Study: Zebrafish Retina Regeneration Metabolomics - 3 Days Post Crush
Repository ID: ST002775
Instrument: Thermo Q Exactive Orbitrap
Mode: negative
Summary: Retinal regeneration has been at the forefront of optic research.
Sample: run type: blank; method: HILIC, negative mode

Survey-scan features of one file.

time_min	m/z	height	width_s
13.31	110.024	3.4e4	9
13.34	116.935	5.5e4	29
13.34	99.044	5.0e4	211
13.34	168.890	3.4e4	12
13.36	174.954	4.8e4	20
13.36	215.877	4.3e4	34
13.36	134.917	4.1e4	18
13.36	180.041	4.0e4	15
13.36	429.052	3.8e4	29
13.38	202.906	1.1e5	17
13.38	161.943	7.8e4	110
13.38	310.957	4.0e4	5
13.38	139.998	3.4e4	10
13.38	97.930	3.2e4	13
13.39	211.000	6.4e4	120
13.39	264.161	4.8e4	10
13.39	352.225	3.7e4	16
13.41	337.237	4.6e4	53
13.41	498.971	4.2e4	13
13.41	161.893	4.0e4	15
13.41	130.040	3.7e4	7
13.43	141.020	7.5e4	60
13.43	204.924	4.9e4	113
13.43	170.090	4.0e4	14
13.43	370.924	3.8e4	18
13.43	496.974	3.6e4	8
13.43	187.134	3.5e4	20
13.45	113.925	4.2e4	19
13.45	161.935	3.2e4	12
13.46	228.205	4.5e4	69
13.46	206.155	3.9e4	14
13.46	88.003	3.5e4	16
13.48	187.061	4.1e4	36
13.48	138.030	3.8e4	17
13.50	164.839	5.8e4	31
13.50	239.872	4.9e4	66
13.50	293.946	4.6e4	57
13.50	238.836	3.7e4	16
13.50	122.975	3.1e4	5
13.52	116.939	5.8e4	42
13.52	183.102	4.5e4	25
13.52	236.871	4.3e4	47
13.52	97.977	3.1e4	12
13.53	158.917	6.1e4	85
13.53	164.839	5.2e4	4
13.53	172.830	4.5e4	21
13.53	119.024	4.1e4	17
13.53	116.006	3.8e4	34
13.53	530.467	3.3e4	18
13.55	191.007	3.6e4	6
13.55	116.034	3.1e4	15
13.57	141.030	3.9e4	10
13.57	194.111	3.7e4	4
13.59	158.945	5.7e4	15
13.59	122.024	4.3e4	47
13.59	327.182	3.3e4	9
13.59	208.098	3.1e4	4
13.59	119.993	3.0e4	20
13.60	103.003	4.9e4	23
13.60	258.845	4.0e4	7
13.60	186.158	3.9e4	9
13.62	105.045	4.4e4	35
13.62	264.950	4.1e4	24
13.64	189.861	4.6e4	43
13.64	220.147	4.3e4	31
13.65	239.068	4.9e4	42
13.67	394.282	4.1e4	57
13.67	215.877	3.8e4	7
13.67	116.024	3.0e4	9
13.69	190.859	4.2e4	18
13.69	113.035	4.0e4	24
13.69	141.055	3.2e4	15
13.71	202.906	8.9e4	24
13.71	121.039	5.0e4	28
13.71	174.954	4.3e4	4
13.71	230.945	4.0e4	15
13.71	148.023	3.8e4	7
13.72	133.016	5.5e4	18
13.72	110.975	4.6e4	45
13.72	97.977	3.8e4	6
13.72	218.858	3.6e4	17
13.72	130.095	3.0e4	9
13.72	179.071	3.0e4	5
13.76	143.034	4.1e4	30
13.76	172.830	3.8e4	6
13.76	80.011	3.7e4	60
13.78	158.948	4.4e4	13
13.78	103.003	3.6e4	12
13.78	240.942	3.1e4	7
13.79	138.875	6.6e4	70
13.79	172.939	3.9e4	30
13.79	342.799	3.8e4	13
13.79	110.035	3.6e4	8
13.81	164.839	6.1e4	21
13.81	134.917	5.1e4	21
13.81	174.954	4.6e4	6
13.81	122.975	4.5e4	6
13.83	161.942	6.2e4	13
13.83	207.946	3.9e4	10
13.83	264.161	3.6e4	14
13.85	187.134	4.7e4	20
13.85	177.884	3.7e4	5
13.86	130.040	3.7e4	24
13.86	330.166	3.6e4	26
13.86	204.904	3.5e4	21
13.86	199.926	3.5e4	13
13.86	186.158	3.3e4	12
13.88	392.906	4.8e4	25
13.88	218.895	4.7e4	27
13.88	201.113	4.4e4	49
13.88	161.935	4.3e4	19
13.88	247.171	3.9e4	26
13.88	113.925	3.7e4	17
13.90	194.111	4.3e4	12
13.90	167.836	3.9e4	8
13.92	134.896	5.7e4	62
13.92	174.954	5.5e4	6
13.92	215.877	4.0e4	13
13.92	215.129	3.6e4	5
13.92	164.895	3.3e4	8
13.92	238.836	3.3e4	9
13.93	137.986	4.5e4	20
13.95	117.932	8.6e4	6
13.95	136.862	3.6e4	21
13.97	221.082	5.1e4	21
13.97	286.884	4.7e4	42
13.97	110.024	4.3e4	38
13.97	134.035	4.0e4	31
13.97	310.957	3.3e4	23
13.97	183.102	3.1e4	5
13.99	172.892	4.9e4	76
13.99	131.019	4.5e4	137
13.99	172.830	4.4e4	5
13.99	119.975	4.1e4	12
13.99	195.087	3.3e4	23
14.00	152.043	5.2e4	52
14.00	130.095	3.8e4	18
14.02	158.946	5.5e4	73
14.02	112.039	4.8e4	49
14.02	174.954	3.7e4	6
14.02	96.969	3.4e4	16
14.04	168.836	4.4e4	29
14.06	90.009	4.9e4	28
14.06	496.974	4.9e4	31
14.06	141.055	4.3e4	10
14.06	148.023	3.9e4	13
14.06	205.160	3.6e4	13
14.07	202.906	7.7e4	7
14.07	148.095	4.7e4	34
14.07	146.053	4.5e4	12
14.07	158.955	4.1e4	8
14.09	147.029	7.3e4	23
14.09	131.989	4.6e4	35
14.09	103.003	3.7e4	8
14.09	530.467	3.7e4	15
14.09	257.820	3.6e4	12
14.11	125.023	3.9e4	14
14.11	108.019	3.4e4	15
14.14	147.004	4.4e4	59
14.14	176.127	4.0e4	58
14.14	149.060	3.9e4	46
14.14	216.880	3.3e4	22
14.16	164.839	6.8e4	20
14.16	121.039	6.5e4	21
14.16	353.217	5.5e4	20
14.16	177.884	3.7e4	7
14.16	156.912	3.4e4	12
14.18	264.950	3.9e4	19
14.18	125.035	3.8e4	44
14.20	105.045	3.9e4	8
14.20	215.129	3.7e4	16
14.20	174.040	3.7e4	13
14.21	161.942	6.1e4	27
14.21	163.911	3.9e4	7
14.21	342.799	3.8e4	10
14.21	206.155	3.4e4	9
14.23	116.911	5.6e4	47
14.23	187.134	4.4e4	25
14.23	429.052	4.1e4	10
14.23	122.024	4.1e4	20
14.23	172.106	3.5e4	19
14.25	134.080	4.0e4	16
14.25	294.943	3.5e4	14
14.27	251.149	4.2e4	12
14.28	202.906	9.7e4	20
14.28	147.029	6.4e4	9
14.28	130.058	4.2e4	112
14.28	183.102	3.6e4	7
14.28	130.040	3.3e4	9
14.28	372.973	3.2e4	7
14.30	164.839	5.8e4	7
14.30	158.966	3.0e4	6
14.32	207.946	3.5e4	7
14.32	160.954	3.2e4	12
14.34	194.111	3.7e4	15
14.34	191.007	3.7e4	22
14.34	164.895	3.7e4	29
14.35	158.956	4.5e4	13
14.35	158.947	4.4e4	16
14.35	236.871	4.3e4	6
14.35	97.930	4.3e4	38
14.35	110.035	4.2e4	18
14.35	166.993	3.8e4	16
14.35	264.161	3.8e4	18
14.37	170.090	4.0e4	5
14.37	187.061	3.8e4	15
14.37	205.134	3.8e4	7
14.37	155.873	3.7e4	21
14.37	122.975	3.7e4	23
14.37	220.147	3.6e4	8
14.37	215.877	3.4e4	4
14.37	141.055	3.4e4	18
14.39	496.974	4.0e4	43
14.39	148.095	4.0e4	21
14.39	103.003	3.9e4	15
14.39	411.112	3.6e4	7
14.39	226.109	3.6e4	5
14.41	138.030	4.6e4	51
14.41	336.796	4.4e4	31
14.41	185.932	3.8e4	10
14.41	172.105	3.5e4	7
14.41	204.904	3.4e4	7
14.41	177.884	3.0e4	10
14.41	390.295	2.9e4	8
14.42	375.180	3.9e4	14
14.42	293.946	3.9e4	34
14.44	87.019	4.4e4	19
14.44	211.000	4.2e4	41
14.44	461.016	4.0e4	14
14.44	125.035	3.8e4	35
14.44	119.975	3.2e4	9
14.46	202.906	7.3e4	4
14.46	172.939	3.5e4	15
14.46	177.040	3.3e4	15
14.47	116.947	5.6e4	9
14.49	286.884	5.0e4	7
14.51	147.029	7.0e4	25
14.51	161.942	5.7e4	26
14.51	107.035	3.8e4	7
14.51	147.004	3.5e4	12
14.53	163.949	4.8e4	26
14.53	294.832	4.2e4	39
14.53	228.205	4.1e4	14
14.53	141.923	3.2e4	10
14.54	164.839	7.4e4	13
14.54	174.954	5.5e4	47
14.54	158.911	4.9e4	10
14.54	136.016	4.9e4	77
14.54	218.895	4.5e4	40
14.54	299.858	4.1e4	5
14.54	353.217	3.3e4	19
14.56	215.017	4.5e4	21
14.56	530.467	3.6e4	28
14.56	158.926	3.2e4	9
14.56	90.027	3.0e4	10
14.58	164.839	6.6e4	5
14.58	105.045	4.4e4	12
14.58	207.946	3.6e4	8
14.58	167.065	3.4e4	15
14.60	202.906	9.4e4	13
14.60	239.068	4.9e4	29
14.60	498.971	4.3e4	41
14.60	172.830	4.2e4	15
14.60	139.998	3.3e4	5
14.60	212.955	3.1e4	12
14.60	116.024	3.0e4	13
14.63	143.034	5.4e4	31
14.63	148.023	4.8e4	35
14.63	134.035	4.2e4	31
14.63	264.161	4.1e4	15
14.63	310.957	4.0e4	8
14.63	96.969	3.5e4	26
14.63	180.041	3.4e4	15
14.63	199.926	3.3e4	10
14.68	116.941	6.2e4	22
14.70	158.959	5.2e4	24
14.70	203.904	4.6e4	37
14.70	158.912	4.5e4	10
14.70	251.149	3.6e4	13
14.70	216.880	3.4e4	19
14.72	146.053	4.4e4	22
14.72	158.965	3.6e4	30
14.74	158.945	5.8e4	6
14.74	429.052	4.4e4	8
14.74	113.035	4.2e4	13
14.74	97.977	3.4e4	7
14.74	88.003	3.3e4	9
14.75	194.111	4.1e4	28
14.75	191.007	3.3e4	10
14.77	103.003	4.0e4	15
14.79	170.090	4.7e4	23
14.79	286.884	4.0e4	17
14.81	110.035	4.0e4	14
14.81	147.004	3.0e4	7
14.82	130.058	4.7e4	15
14.82	113.988	4.4e4	6
14.82	174.954	3.8e4	5
14.82	392.906	3.7e4	17
14.88	160.954	3.6e4	19
14.88	125.023	3.4e4	7
14.88	461.016	3.2e4	9
14.91	133.016	4.5e4	5
14.91	174.954	4.2e4	4
14.93	294.943	4.3e4	16
14.93	240.942	3.8e4	9
